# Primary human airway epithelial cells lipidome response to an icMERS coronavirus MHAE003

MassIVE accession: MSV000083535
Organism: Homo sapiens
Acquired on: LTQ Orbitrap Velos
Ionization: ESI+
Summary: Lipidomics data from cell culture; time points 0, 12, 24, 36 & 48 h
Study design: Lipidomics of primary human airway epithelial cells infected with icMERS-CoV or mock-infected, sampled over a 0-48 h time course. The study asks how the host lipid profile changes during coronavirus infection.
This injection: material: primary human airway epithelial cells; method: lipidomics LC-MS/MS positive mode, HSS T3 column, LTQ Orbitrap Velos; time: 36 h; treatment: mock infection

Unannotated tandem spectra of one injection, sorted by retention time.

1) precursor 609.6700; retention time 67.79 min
592.6923:19 591.7386:100 590.7461:39 581.8239:4 577.3417:7 563.7429:7 553.5095:7 539.4526:3 371.1990:4 355.1041:61 300.3267:34 296.3639:7 282.2837:5 281.0975:2 273.2103:3 270.3369:3 267.0750:2

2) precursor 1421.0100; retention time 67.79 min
1403.2502:100 1402.0887:72 1389.2261:38 1361.4204:35 1360.7872:47 1358.3966:33 1342.4176:39 1295.5188:39 1289.4116:33 1168.9133:43 1059.0214:34 870.0087:66 860.9275:34 848.4508:32 845.6705:66 843.8193:39 821.6993:35 800.7946:31

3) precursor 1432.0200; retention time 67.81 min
1414.5491:95 1413.5658:59 1360.4824:24 1280.1421:24 1147.6565:28 1126.0597:24 1117.0925:26 1015.8723:24 879.8607:23 871.6224:26 870.5940:23 854.8859:100 853.7115:93 846.6796:25 843.6957:29 578.6965:27 418.2271:42 328.0878:29

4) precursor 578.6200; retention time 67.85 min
561.7270:4 560.7342:27 559.6937:20 312.3784:91 284.3448:100 265.3296:6 256.3076:31

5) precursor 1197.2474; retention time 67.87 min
1180.0814:54 1179.2538:100 1153.3781:25 1138.2870:17 1137.2032:17 1135.3386:14 956.8815:15 930.9224:14 858.9427:20 636.5563:25 620.5570:20 610.5289:28 608.6223:16 607.7145:16 594.6334:27 593.5957:17 585.5791:16 584.4750:39

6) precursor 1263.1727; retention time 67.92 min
1246.1964:61 1245.2837:90 1215.1869:38 1203.4105:41 1201.4774:22 1187.3062:23 1151.1320:27 931.6687:29 711.9457:100 710.9042:73 710.0418:43 702.5112:28 686.7198:44 660.5619:31 603.7322:39 553.9039:37 552.8060:95 519.9974:21

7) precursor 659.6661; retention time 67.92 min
641.7477:100 623.7308:8 603.6932:11 601.7086:8 575.5579:7 533.5774:7 491.5728:7 463.5050:8 449.4590:7 435.4772:7 421.4168:8 407.4106:8 365.3651:7 351.3531:8 337.3997:7 323.3111:9 309.2811:7 295.2589:7

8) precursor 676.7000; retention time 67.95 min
660.6324:3 659.7724:100 658.8549:90 658.0311:6 648.9197:12 644.7534:8 641.7823:15 640.8992:5 630.7700:4 620.7633:8 618.8189:4 617.7684:3 616.7654:4 533.8397:3 356.3137:3 340.4186:5 321.3079:9 293.3564:5

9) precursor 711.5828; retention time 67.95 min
711.5847:3 655.5208:25 599.4584:100 543.3958:13

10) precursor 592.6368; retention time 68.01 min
575.7717:32 574.7387:100 573.7103:23 562.7291:30 340.4117:22 324.3650:24

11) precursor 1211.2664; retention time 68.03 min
1194.0260:18 1193.0989:97 1179.2329:14 1167.1819:17 1151.2557:14 1099.3041:12 872.9121:100 650.6915:15 649.5693:22 634.5585:14 626.7333:13 625.5811:30 624.5698:48 623.4963:33 622.5631:33 610.5245:13 608.5471:22 606.5601:22

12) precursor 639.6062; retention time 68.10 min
622.8229:9 621.7275:34 620.7820:11 604.7997:5 603.9360:3 583.6818:2 426.5108:3 243.1974:4 219.1180:7 217.1593:3 203.1594:4 201.1061:100 173.0479:28 172.0282:3 158.0255:7 145.0612:8

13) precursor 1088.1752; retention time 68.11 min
1071.7168:35 1070.1533:57 1045.2856:22 1028.0758:27 948.1455:27 926.0012:21 765.6852:27 749.9390:33 604.7295:21 552.8074:76 538.7623:27 536.7452:100 528.5565:34 527.5125:29 503.5353:36 502.5308:84 487.4330:21 473.3531:26

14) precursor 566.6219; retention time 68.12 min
549.6767:14 548.7515:100 547.7592:8 536.7290:41 521.8589:7 370.4473:33 298.3612:6

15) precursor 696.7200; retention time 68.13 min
679.7370:17 678.8359:100 677.7491:9 662.9518:9 661.7368:8 660.8697:5 636.7839:6 579.7966:8 454.4977:12 440.4879:45 426.4890:72 408.4797:14 396.3641:6 380.4695:9 357.4288:8 356.4151:13 354.4173:6 352.3983:14

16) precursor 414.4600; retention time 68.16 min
359.0322:2 358.3784:41 357.4243:100

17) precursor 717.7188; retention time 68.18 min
700.8119:8 699.8369:53 698.9576:14 687.9115:2 681.8312:6 671.8130:7 662.7264:5 661.7538:100 660.7745:15 659.7845:5 657.8021:3 643.9053:3 576.6942:4

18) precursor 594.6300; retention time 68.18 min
576.6594:11 576.5854:6 534.6004:4 356.3861:12 338.3771:5 328.3579:5 323.3290:11 314.3050:16 300.3255:100 298.3106:4 296.3306:22 296.2946:5 295.2996:24 282.3155:13 272.2946:6 272.2594:4 267.2679:24 239.2366:12

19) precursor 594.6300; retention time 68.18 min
577.7351:33 576.7643:100 575.7415:11 564.8039:5 559.7119:4 552.7800:4 550.8368:4 538.7245:4 536.6841:4 534.7261:13 501.7742:6 328.3741:13 314.3720:52 296.3604:21 295.3484:24 284.3005:4 267.2790:17

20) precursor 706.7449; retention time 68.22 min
689.8408:21 688.8900:100 687.9159:13 670.8486:5 648.9183:7 398.4711:15 184.1933:7

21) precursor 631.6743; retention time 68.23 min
614.5965:5 613.7119:100 612.9468:8 599.7255:27 595.7921:5 575.7222:8 573.6224:6 571.6995:3 561.5987:4 547.6992:5 533.7090:4 519.5932:6 505.6897:4 477.5814:4 265.2976:3 193.1443:4 179.1931:3 151.1597:5

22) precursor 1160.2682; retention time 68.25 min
608.6699:100 552.6074:61 356.3882:4 300.3254:10 296.3311:5

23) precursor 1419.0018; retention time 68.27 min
1401.2620:100 1390.3589:16 1358.2405:28 1298.7104:18 1153.2876:19 1111.4491:18 1081.5065:18 872.7446:25 853.6958:15 843.4630:21 834.8230:31 833.0352:33 831.7913:13 818.8618:17 814.8776:22 745.6973:25 732.9380:21 547.5345:18

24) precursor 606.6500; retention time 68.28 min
589.7448:19 588.7385:100 587.6932:12 574.7877:5 564.7214:6 563.7141:4 556.7667:5 548.7530:14 547.6832:4 350.4058:13 340.4153:10 338.4095:10 326.3967:12 322.3343:4 300.3518:56 284.3314:8 282.3337:7 265.3338:6

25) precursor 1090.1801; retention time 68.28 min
566.6231:3 552.6072:100 538.5914:96 534.5969:5 524.5753:3 520.5807:5 502.3845:4 501.3811:4 300.3260:3 296.3308:26 282.3154:10

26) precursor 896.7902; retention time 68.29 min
896.7916:100 784.6665:29 742.6673:8 614.5999:2 612.5193:21 598.5044:6 597.4955:7 556.4574:6 527.4667:6 501.4146:11 500.3949:7 475.3990:25 444.3314:4 389.2894:4 363.2738:8 340.3208:3 184.0733:21 138.1276:40

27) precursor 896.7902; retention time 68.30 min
881.9172:3 878.9944:14 878.0011:5 810.8907:8 809.8110:2 785.4996:3 784.7994:100 742.8866:4 614.7238:4 613.6179:3 612.6322:31 597.6078:5 556.5952:4 527.5994:4 501.4944:7 500.4476:5 475.4978:35 363.3413:4

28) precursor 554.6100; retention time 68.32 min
554.6144:100 536.6042:6 535.6006:16 301.3293:4 300.3260:3 298.3378:4 297.3345:33 296.3311:24

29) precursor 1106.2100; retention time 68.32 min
554.6135:52 553.6100:100 552.6066:51 297.3324:3 296.3318:5

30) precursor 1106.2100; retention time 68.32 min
554.6764:49 553.7023:100 552.7477:50

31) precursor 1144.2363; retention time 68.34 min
1127.1777:9 1126.2258:15 1084.2349:6 1070.2396:6 592.8158:100 592.1735:4 583.6586:5 582.8595:5 579.7521:4 578.7888:25 568.7983:4 566.8036:18 557.5979:21 552.7621:45 541.5634:4 540.6793:4 539.2387:4 487.4720:6

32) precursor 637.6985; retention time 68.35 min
637.7073:100 619.6559:20 618.6889:2 609.6664:1 607.6647:1 581.6087:2 535.6044:1 380.4240:2 353.3969:1 352.3899:1 323.3307:1 315.3448:1 314.3409:1 296.3304:1 284.2936:1 268.2720:1 267.2675:2 97.1010:1

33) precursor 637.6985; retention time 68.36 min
620.7441:20 619.7566:100 618.8033:9 609.8681:3 607.8223:6 605.7994:4 602.7695:4 591.8830:4 590.8433:4 584.8793:3 581.7941:12 535.6763:2 300.3375:4 259.2926:2

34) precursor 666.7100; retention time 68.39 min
649.7473:58 648.7874:100 647.8654:18 632.7695:8 631.7374:96 630.7795:32 620.8579:11 613.7739:11 610.5397:15 609.5829:5 606.7352:8 605.7814:9 604.8767:5 595.8039:6 594.7397:6 311.3609:11 310.3565:5 203.1096:8

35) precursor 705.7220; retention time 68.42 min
688.9061:34 687.8594:100 686.7698:21 677.9443:4 673.9479:5 672.9634:4 670.9125:5 669.8486:11 660.9228:5 649.7202:6 647.9053:8 646.8442:4 645.9424:8 645.1440:4 579.6097:3 574.8199:4 550.7960:7 184.1167:8

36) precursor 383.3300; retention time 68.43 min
366.2021:4 365.3253:100 355.4297:4 327.0381:6 297.3176:4 285.2466:5 271.2892:4 257.2066:7 253.2170:10 245.2145:5 243.2449:5 239.1887:5 225.2549:4 213.2368:5 191.1980:4 163.1312:12 157.1154:15 107.0558:5

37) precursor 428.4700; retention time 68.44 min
428.4731:100 384.4487:5 358.3947:70 357.3917:38 356.3875:4 342.3999:8 341.3955:8 340.3846:95 339.3812:51 338.3774:13 326.3688:3

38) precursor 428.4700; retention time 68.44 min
409.8567:35 385.2108:16 368.3274:37 327.2951:30 297.3561:84 254.2620:28 213.2468:100 212.2559:45 129.0996:31 115.0941:57

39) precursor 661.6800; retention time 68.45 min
644.8531:9 643.8096:100 642.8682:14 629.9111:4 625.7585:20 619.7733:6 606.6804:3 605.7040:39 604.8391:8 603.8015:5 601.7603:6 585.8668:4 577.6931:5 535.7045:3 520.6675:3 353.4312:3 191.1952:3 163.1585:3

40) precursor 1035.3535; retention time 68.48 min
1019.0183:66 1018.1199:100 1004.0155:9 978.1185:13 976.0382:9 962.2271:11 925.0653:11 924.1021:10 904.3187:14 895.9160:15 766.7708:10 553.8190:11 475.4130:15 474.5056:12 449.4133:10 431.4544:13 430.4005:9 429.3331:12

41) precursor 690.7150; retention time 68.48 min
674.8027:37 673.8122:100 672.8943:23 663.8916:7 660.9346:4 655.8636:7 649.8643:7 648.9082:6 646.9252:8 645.9219:5 644.8885:7 635.7468:9 633.8009:4 631.7531:7 407.3906:16 352.4225:8 271.2019:6 203.1642:7

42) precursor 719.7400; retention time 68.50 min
702.8896:13 701.8185:50 700.8558:27 691.8049:3 687.8027:2 683.9230:6 673.8569:2 664.7659:2 663.7158:61 662.7311:100 661.7911:14 660.8309:4 659.7855:5 593.7582:3 578.6499:12 577.9384:2 452.5337:3 184.1170:3

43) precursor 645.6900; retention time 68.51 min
628.8058:7 627.7524:100 626.8505:8 609.7141:8 603.7251:8 599.6969:3 589.6955:7 587.6994:13 561.6653:5 533.6188:3 519.5825:6 477.4806:6 435.4962:5 421.5028:3 393.4332:6 309.3312:4 165.1500:4 151.0880:4

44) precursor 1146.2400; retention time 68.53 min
1114.1006:34 622.8810:5 608.8379:15 594.8056:100 593.8712:9 592.8630:8 585.5876:11 580.7808:26 579.6666:6 578.7644:10 567.8336:6 566.8857:15 561.5414:8 559.5751:7 554.8478:5 552.7760:59 540.7322:5 529.5768:5

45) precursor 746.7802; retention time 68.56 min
730.7950:10 729.8818:100 729.1525:12 719.9183:3 713.9279:3 711.8066:6 703.9161:4 691.7728:7 690.8339:3 689.6781:5 687.5424:8 671.7928:3 606.5856:22 553.7354:40 552.8040:9 551.6053:5 550.7286:3 184.0298:10

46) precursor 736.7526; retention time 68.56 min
720.8569:22 719.8580:77 719.1986:14 702.7681:17 701.8655:11 695.8127:4 681.6984:100 681.0022:5 679.8639:15 677.7542:5 674.9856:12 653.7155:5 611.6168:8 606.9047:18 583.5998:5 527.6211:6 356.3619:6 341.1911:5

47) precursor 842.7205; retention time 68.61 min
826.8645:100 825.9989:70 825.1344:15 808.8514:11 787.7795:22 784.0148:10 658.7454:22 600.6327:24 599.6134:9 574.6011:24 573.5701:12 572.6643:25 571.6115:9 548.6024:13 546.5830:33 545.5500:20 392.3418:15 184.0698:37

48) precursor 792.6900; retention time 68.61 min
775.8557:41 774.9745:21 757.8817:10 691.7478:28 577.6874:9 551.5778:27 550.6224:21 549.6307:20 548.6810:13 547.5319:19 546.5551:12 523.5788:100 522.5613:91 521.5554:55 520.5901:16 519.6337:9 495.5743:8 494.5833:9

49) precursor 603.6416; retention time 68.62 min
586.7250:18 585.6772:100 584.7519:15 576.8060:5 567.6611:9 561.6370:11 547.6011:8 545.6152:42 533.6284:5 529.5547:11 393.4128:5 365.2475:5 323.3917:6 321.3033:12 265.2256:49 247.1965:11 165.0916:5 151.1393:6

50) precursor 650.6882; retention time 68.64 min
633.8072:11 632.8461:29 631.9413:3 615.7943:3 614.8545:3 604.8492:3 593.7227:4 592.7807:100 538.7360:4 478.7452:4 450.7058:3 323.3763:9

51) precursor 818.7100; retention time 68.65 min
801.8085:74 801.0293:38 783.8021:23 633.7009:28 603.6195:15 577.5967:30 576.6151:20 575.5843:38 574.5551:23 549.5402:100 548.5906:87 547.5571:68 546.5624:40 523.5266:16 522.5800:19 521.5270:24 520.5104:19 519.5133:15

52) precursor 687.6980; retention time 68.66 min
670.7828:6 669.8271:100 668.8134:16 651.8231:14 645.8846:6 631.7275:11 629.7812:16 627.7771:20 613.7781:5 603.7617:6 585.7445:6 571.7245:9 555.8480:14 554.8107:7 533.6277:5 519.7076:5 405.3020:6 319.2871:33

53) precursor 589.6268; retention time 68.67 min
572.7192:21 571.7213:100 570.7886:9 561.9379:4 559.5759:8 553.6909:8 533.7383:4 531.6531:5 505.6115:5 435.5232:4 421.5089:5 365.4470:5 361.4384:4 351.3951:5 193.1736:5 179.1791:5 151.0789:7 137.1038:4

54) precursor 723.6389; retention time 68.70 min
706.7003:33 705.8241:100 704.8833:88 687.8387:13 678.9232:10 667.6956:23 666.8195:12 665.8000:17 664.8868:9 663.8405:40 662.8442:65 625.7654:9 607.7632:8 606.7823:34 597.5577:8 592.7926:13 578.7451:17 264.2633:13

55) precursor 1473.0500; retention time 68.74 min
1455.3131:35 1109.9120:18 912.2120:26 899.6747:94 898.7800:45 897.6643:42 895.8241:17 881.6710:23 880.6740:24 879.6942:52 877.5016:26 872.7072:32 871.6637:100 870.7217:16 869.4861:34 854.4730:42 853.6268:49 851.6753:21

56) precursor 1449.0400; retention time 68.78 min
1431.6106:58 1430.5365:31 1389.4227:38 1167.6693:20 899.8285:30 882.2340:19 876.7839:31 875.5964:35 874.6667:69 873.6772:76 872.7432:100 871.7067:63 863.0845:19 850.6487:33 847.7792:45 844.0686:26 603.6740:27 574.7369:23

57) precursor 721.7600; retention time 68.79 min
704.7958:42 703.8651:100 702.9510:59 693.0387:7 689.9075:6 686.7479:10 685.8522:8 679.7460:12 675.8752:7 665.7052:11 664.8412:11 663.8129:15 662.8573:51 661.8357:12 606.8597:5 595.5507:22 590.9951:6 184.0823:7

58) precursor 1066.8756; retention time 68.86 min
1049.2123:3 756.6421:3 631.7012:2 604.2548:5 603.6272:100 506.4472:13 465.3821:2 464.4098:85 366.4018:6

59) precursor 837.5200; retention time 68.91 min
820.6727:14 819.9297:39 818.9603:20 793.8353:4 781.7938:48 780.8237:59 779.7941:12 778.7723:23 777.8711:9 777.0933:2 750.8213:10 739.9722:2 724.6073:2 683.7894:2 678.8229:2 463.5304:100 340.0784:11

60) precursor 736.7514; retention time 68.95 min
719.8002:45 718.8773:100 718.1340:9 701.7458:19 700.8198:10 690.6538:7 681.6727:7 680.7913:5 678.8368:6 676.7714:7 673.9210:36 533.6438:5 480.7088:13 411.4446:5 397.4475:6 369.3757:7 341.2307:6 323.2945:7

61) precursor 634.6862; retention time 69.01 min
617.7078:26 616.7993:100 615.8679:12 606.7877:33 599.7942:7 598.6480:8 588.7162:8 576.7099:10 574.7853:13 536.7036:18 522.7106:18 366.4393:17 338.4192:24 322.3864:7 312.3700:19 310.3524:13 300.3529:10 284.3360:16

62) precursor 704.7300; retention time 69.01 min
687.8013:63 686.8463:100 685.9268:10 676.9197:4 672.8154:3 669.9160:8 668.8601:9 662.8217:3 649.7551:2 648.6506:13 646.8658:6 645.8773:3 644.6838:4 436.5005:3 366.3920:4 365.4467:4 184.0068:8

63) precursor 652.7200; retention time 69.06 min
634.6787:8 357.3911:5 356.3882:7 353.3694:3 352.3655:7 329.3609:5 328.3585:6 325.3373:50 324.3342:100 323.3306:52 297.3059:42 296.3030:99 295.2995:62 282.3152:4 268.2716:10 267.2678:6 109.1012:4 95.0856:4

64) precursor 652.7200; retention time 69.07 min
635.6999:7 634.7929:43 633.9268:12 606.8328:11 596.6428:8 356.4161:17 353.3914:5 352.3924:12 330.3910:6 329.3559:18 328.3836:11 325.3573:44 324.3767:100 323.3633:56 297.3176:38 296.3154:91 295.2988:62 268.2849:7

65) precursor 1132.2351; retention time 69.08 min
580.6391:100 566.6237:12 552.6075:97 296.3307:5

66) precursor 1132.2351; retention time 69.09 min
581.6681:3 580.7192:100 566.7290:11 553.3550:4 552.6849:91

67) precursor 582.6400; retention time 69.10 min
564.8503:5 563.9203:100

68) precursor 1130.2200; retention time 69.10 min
1130.2122:11 1113.4723:2 1112.2864:6 606.7908:2 580.8694:20 580.2034:5 578.7702:100 552.7593:80 550.7332:29

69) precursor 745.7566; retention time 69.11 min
728.8041:7 727.9033:100 727.1141:10 713.8389:4 709.8143:10 703.8715:2 701.8141:3 690.7307:4 689.7761:99 688.9523:2 687.8237:7 686.9281:3 685.9495:6 671.9097:3 669.7102:3 604.5730:23 475.5378:3 462.4937:3

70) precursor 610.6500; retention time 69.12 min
591.6603:33 357.3919:18 356.3863:12 355.0693:100 354.3730:16 353.3969:18 352.3946:12 329.3606:10 301.3287:48 300.3252:34 299.0612:26 297.3349:17 296.3309:15 285.0093:28 281.0516:13 239.0954:14 221.0837:25 149.0446:16

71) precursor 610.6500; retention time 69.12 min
593.6870:12 592.7563:25 591.7433:35 577.2547:3 554.6291:4 372.4335:76 371.3319:5 356.2138:25 355.0909:100 328.4066:6 301.3527:21 300.3301:24 281.1711:7 221.1061:5

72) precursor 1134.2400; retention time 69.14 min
582.6450:53 581.6412:98 580.6382:46 563.6341:2 554.6140:40 553.6102:100 552.6069:47 297.3343:3 296.3297:5

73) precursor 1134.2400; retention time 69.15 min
582.7592:57 581.7693:100 580.7655:46 554.7162:46 553.7389:90 552.7385:48

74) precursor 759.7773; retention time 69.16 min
742.9454:8 741.8737:100 741.0913:7 727.8695:7 723.9032:13 713.8246:24 711.8590:4 703.7823:26 701.8932:5 699.8333:5 685.8203:4 642.7421:5 531.4902:6 505.3381:3 503.4540:5 293.3330:4 281.0692:3 184.0337:11
